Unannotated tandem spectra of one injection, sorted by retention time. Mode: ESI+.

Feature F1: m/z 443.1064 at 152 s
152.0542	100
136.0597	53
153.0521	16
137.0455	11
339.0775	10
154.9477	10
216.0866	10
390.7018	10
212.0676	9
112.0483	9
224.9333	9
213.1284	9
331.0218	9
119.0331	9

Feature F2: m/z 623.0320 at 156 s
152.0556	100
136.0602	96
623.0305	96
361.0145	39
232.0906	38
277.1222	34
446.2141	34
112.0493	33
485.2173	31
478.1279	30
364.3307	30
456.2086	29
288.1095	29
153.0387	28

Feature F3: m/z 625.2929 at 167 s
622.0304	100
623.0381	34
187.1087	22
357.1809	17
244.1293	16
389.0939	14
288.1245	14
325.9851	13
480.9655	12
187.0676	11
243.0931	11
357.2224	10
458.1207	10
287.1786	10

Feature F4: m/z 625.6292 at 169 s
622.0310	100
623.0311	65
371.0739	36
286.1364	34
600.2787	22
317.1060	22
624.0328	19
477.9881	18
126.0519	17
187.0992	16
137.0688	16
457.9546	16
233.0791	16
447.1966	15

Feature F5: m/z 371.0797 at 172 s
223.0259	100
241.0386	94
205.0147	42
259.0501	30
129.1013	27
292.2404	17
213.0531	16
101.0328	15
114.9547	15
122.0295	15
181.1716	15
152.0565	15
331.1450	15
197.0141	14

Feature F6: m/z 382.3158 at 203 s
183.1482	100
156.1375	59
184.1503	18
157.1424	7
199.1271	6
155.9712	5
207.0433	4
119.0504	4
171.0193	4
69.0893	4
128.1292	4
251.0508	4
104.0539	4
295.1879	4

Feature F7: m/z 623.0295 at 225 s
623.0381	100
540.0045	62
558.0195	55
477.9909	35
440.2622	33
184.0861	28
534.2833	27
217.1050	26
509.1314	25
455.1723	22
393.9814	21
476.0515	21
464.9917	20
229.1143	20

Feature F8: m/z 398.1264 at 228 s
225.0420	100
207.0314	79
189.0219	64
190.0229	25
165.1618	16
184.9747	15
172.0454	15
267.0743	15
105.0704	14
140.1463	14
208.0345	13
222.8069	13
247.0484	13
250.0852	13

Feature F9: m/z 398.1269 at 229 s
207.0318	100
189.0210	66
225.0414	65
248.0897	16
105.0703	12
226.0471	10
130.1646	9
208.0336	8
266.0654	8
145.0382	8
267.0689	8
158.0562	7
247.8581	7
274.0233	6

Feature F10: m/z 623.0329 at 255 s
540.0065	100
623.0276	100
539.9688	19
477.9864	18
558.0205	18
414.9890	17
423.2010	17
586.3009	16
466.9875	16
153.0459	16
350.9964	16
420.8692	16
222.9048	15
580.0316	15

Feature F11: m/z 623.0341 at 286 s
623.0317	100
477.9941	47
377.1638	27
365.1658	26
391.1071	25
277.1155	24
355.0677	23
538.0678	23
123.0528	23
468.2345	22
176.0631	21
379.1158	21
429.0610	21
292.9205	20

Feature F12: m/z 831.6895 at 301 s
184.0717	100
120.9885	14
648.6419	13
316.0906	13
86.1192	12
264.2628	11
301.1765	11
292.2943	11
340.2569	11
433.2042	11
829.6769	11
158.9670	11
364.8916	10
829.0643	10

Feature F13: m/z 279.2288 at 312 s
149.0221	100
112.1165	16
133.1044	14
161.1299	14
123.1210	14
121.0260	13
109.1040	12
191.0883	12
249.1115	12
219.1368	11
104.0561	11
91.0542	10
98.9853	10
179.0746	10

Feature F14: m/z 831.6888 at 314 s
184.0715	100
453.1692	19
437.2183	15
136.0863	15
45.0481	14
173.0167	14
131.1031	14
500.0899	14
180.0097	12
111.1106	12
185.0809	12
491.2828	12
728.1088	12
264.2697	12

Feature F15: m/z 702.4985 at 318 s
288.2898	100
184.0736	69
289.2877	19
196.8411	14
175.1515	13
111.0456	13
295.2691	13
177.0441	13
185.0774	13
319.9906	12
356.1320	11
142.9369	11
468.9054	11
303.2296	11

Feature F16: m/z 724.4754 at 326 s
437.1924	100
438.1917	31
439.2017	15
310.2633	12
288.2892	11
136.0769	10
366.1310	10
512.9651	8
454.9989	8
542.5031	8
285.9673	7
384.9825	7
439.1164	7
304.8551	7

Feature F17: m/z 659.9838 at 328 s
244.2618	100
245.2646	27
437.1946	21
177.1115	15
272.7545	14
423.1884	11
390.0693	11
256.1602	11
316.3241	11
431.8566	11
450.2788	11
345.1254	10
422.1871	10
459.2997	10

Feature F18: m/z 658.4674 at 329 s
244.2636	100
438.1959	13
310.9064	13
340.2643	13
616.2804	12
483.2567	12
227.1268	11
183.1783	10
343.8673	10
437.1881	10
243.1797	10
245.2659	10
337.2752	10
107.9691	9

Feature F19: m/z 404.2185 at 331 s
331.1295	100
175.0139	86
275.0671	32
332.1299	25
231.0782	22
227.0458	18
232.0806	13
333.1286	11
147.1194	10
176.0166	10
249.0844	9
101.0635	8
276.0661	8
116.0677	7

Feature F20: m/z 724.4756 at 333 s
437.1925	100
438.1974	40
439.1995	12
667.5092	5
122.0799	4
453.1783	4
184.0753	4
103.0648	3
306.8434	3
309.2157	3
435.1427	3

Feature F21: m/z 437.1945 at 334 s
437.1929	100
120.0873	10
331.2388	7
214.0871	6
318.9848	6
352.8980	6
337.0635	6
121.0914	6
209.0246	6
347.3004	6
394.1078	6
119.0830	6
120.1025	6
107.0108	5

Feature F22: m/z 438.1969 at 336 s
438.1959	100
303.1195	11
120.0917	8
393.1183	8
304.1230	7
119.0826	7
259.0912	7
197.1006	7
363.3559	7
187.0133	7
341.1931	7
240.0592	6
363.2460	6
201.0439	6

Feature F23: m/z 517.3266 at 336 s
184.0724	100
119.0844	58
103.1235	45
120.0885	42
129.0532	41
107.0829	20
135.0780	17
155.0048	17
171.1106	16
263.2431	15
103.0649	14
321.1438	12
102.0894	12
136.0816	12

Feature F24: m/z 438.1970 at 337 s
438.1960	100
303.1196	25
305.1191	17
318.1336	17
219.1369	14
243.2885	14
135.0032	13
312.1769	13
342.8953	13
157.0582	12
245.0808	12
397.0735	12
436.3425	12
227.1414	12

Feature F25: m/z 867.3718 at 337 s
453.1674	100
454.1699	23
455.1672	17
453.2193	8
438.1953	5
454.2301	5
244.3034	4
310.6685	4
257.0712	3
281.2405	3
790.1602	3
293.0123	3
313.2758	3
266.0922	3

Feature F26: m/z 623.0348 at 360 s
540.0061	100
558.0084	88
184.0710	63
321.2409	61
293.2773	44
477.3665	44
302.9557	40
143.1198	37
363.2910	37
195.0628	36
299.1858	36
620.3779	35
217.0640	34
141.0866	33

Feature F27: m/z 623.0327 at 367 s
623.0309	100
322.2736	86
184.0719	71
526.2870	58
475.2091	56
173.1003	55
100.1138	52
266.0111	52
283.0175	50
477.9896	50
364.2431	50
514.2717	50
309.9436	49
192.8456	47

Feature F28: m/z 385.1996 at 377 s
133.0647	100
134.0676	29
260.1301	21
117.1237	19
99.0821	18
135.1185	16
205.0290	15
266.9616	14
324.3253	14
135.0024	14
225.0078	14
261.2149	14
364.0266	14
294.2928	14

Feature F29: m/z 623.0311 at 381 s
623.0344	100
524.2748	51
485.2732	50
561.2088	48
619.3189	44
300.3124	41
102.9861	40
490.1328	40
217.0874	38
345.2435	38
395.1620	37
320.2534	35
324.2891	35
354.1687	34

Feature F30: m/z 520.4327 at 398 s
242.2841	100
243.2868	15
184.0732	15
302.1420	8
335.1104	7
183.1246	6
291.2352	6
307.2232	6
518.3818	6
517.3580	6
164.9304	6
135.0170	5
194.0592	5
265.2205	5

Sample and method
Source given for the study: Pseudomonas aeruginosa group
Acquired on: maXis
Material: sputum culture in artificial CF medium
Setting: pH 7.5
Title: WinCF pH Experiments
Tags: cystic fibrosis
MassIVE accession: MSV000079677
